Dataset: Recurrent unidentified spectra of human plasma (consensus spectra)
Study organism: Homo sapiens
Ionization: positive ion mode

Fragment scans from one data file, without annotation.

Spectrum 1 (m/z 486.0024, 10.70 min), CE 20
peaks <- data.frame(peak_mz = c(72.0799, 86.0956, 87.0544, 88.0384, 129.0650, 132.1011, 186.1230, 241.1290, 305.1583, 319.1557, 340.6769, 346.1609, 354.6743, 435.9022),
  y = c(16.7, 79.5, 17.3, 40.1, 11.9, 100.0, 22.0, 11.1, 41.7, 18.6, 14.3, 14.9, 14.8, 13.5))

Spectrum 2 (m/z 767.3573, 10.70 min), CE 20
peaks <- data.frame(peak_mz = c(244.0918, 301.1132, 387.2016, 405.2123, 420.1869, 448.1818, 483.2191, 531.2191, 549.2297, 613.2607, 630.2874, 631.2772, 648.2982, 767.3559),
  y = c(38.8, 67.9, 17.5, 19.2, 42.9, 73.1, 18.3, 37.7, 61.4, 37.2, 100.0, 31.0, 64.5, 55.8))

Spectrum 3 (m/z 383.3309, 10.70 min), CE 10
peaks <- data.frame(peak_mz = c(271.1539, 319.1063, 359.9108, 360.2486, 361.0115, 379.0222, 383.3306),
  y = c(0.5, 0.9, 0.6, 1.1, 2.2, 2.9, 100.0))

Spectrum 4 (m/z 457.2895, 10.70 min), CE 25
peaks <- data.frame(peak_mz = c(154.0862, 171.1127, 172.0968, 175.0340, 232.1653, 269.1731, 278.1782, 332.7045, 354.2256, 362.7393, 363.2309, 439.2791, 448.2842, 457.2884),
  y = c(41.0, 100.0, 86.9, 18.3, 25.5, 16.1, 16.4, 13.9, 20.7, 14.1, 24.5, 13.4, 24.3, 20.9))

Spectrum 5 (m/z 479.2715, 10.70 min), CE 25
peaks <- data.frame(peak_mz = c(175.0341, 479.2712),
  y = c(1.0, 100.0))

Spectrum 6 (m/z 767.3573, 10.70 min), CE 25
peaks <- data.frame(peak_mz = c(201.1220, 244.0915, 288.1331, 301.1131, 306.1436, 387.2016, 420.1867, 448.1816, 483.2193, 514.1924, 531.2188, 549.2291, 613.2609, 630.2880),
  y = c(20.8, 91.9, 13.5, 100.0, 21.7, 18.8, 35.1, 30.7, 14.6, 15.9, 32.9, 23.7, 17.5, 24.9))

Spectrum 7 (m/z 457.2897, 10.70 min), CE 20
peaks <- data.frame(peak_mz = c(171.1127, 172.0968, 175.0342, 232.1655, 342.2012, 363.2307, 371.7444, 389.0494, 426.7630, 427.2648, 439.2787, 448.2841, 448.7856, 457.2896),
  y = c(32.3, 35.8, 8.8, 13.6, 9.1, 14.1, 13.0, 7.9, 22.9, 8.9, 12.2, 58.5, 23.7, 100.0))

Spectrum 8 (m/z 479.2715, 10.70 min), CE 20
peaks <- data.frame(peak_mz = c(479.2714),
  y = c(100.0))

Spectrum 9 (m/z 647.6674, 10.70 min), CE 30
peaks <- data.frame(peak_mz = c(72.0804, 110.0709, 141.1018, 169.0967, 186.1234, 214.1183, 225.0979, 237.1344, 333.1667, 351.1773, 570.6266, 570.9600, 576.6300, 576.9637),
  y = c(20.8, 100.0, 6.6, 7.7, 67.9, 6.5, 19.8, 7.2, 21.5, 17.8, 7.3, 6.9, 13.1, 11.1))

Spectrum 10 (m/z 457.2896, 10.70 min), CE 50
peaks <- data.frame(peak_mz = c(126.0913, 144.1019, 153.1022, 154.0862, 155.0894, 171.1127, 172.0968, 175.0340, 184.1206, 196.1444, 197.1285, 214.1550, 215.1391, 366.2497),
  y = c(3.5, 4.9, 17.4, 100.0, 6.5, 43.8, 14.2, 5.9, 19.4, 11.7, 10.4, 5.8, 4.2, 5.1))

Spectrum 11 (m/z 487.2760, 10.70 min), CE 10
peaks <- data.frame(peak_mz = c(418.8786, 469.2649, 481.8200, 487.2759),
  y = c(0.7, 1.0, 0.5, 100.0))

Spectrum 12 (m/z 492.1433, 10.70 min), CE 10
peaks <- data.frame(peak_mz = c(316.1111, 451.0192, 492.1429),
  y = c(0.6, 0.9, 100.0))
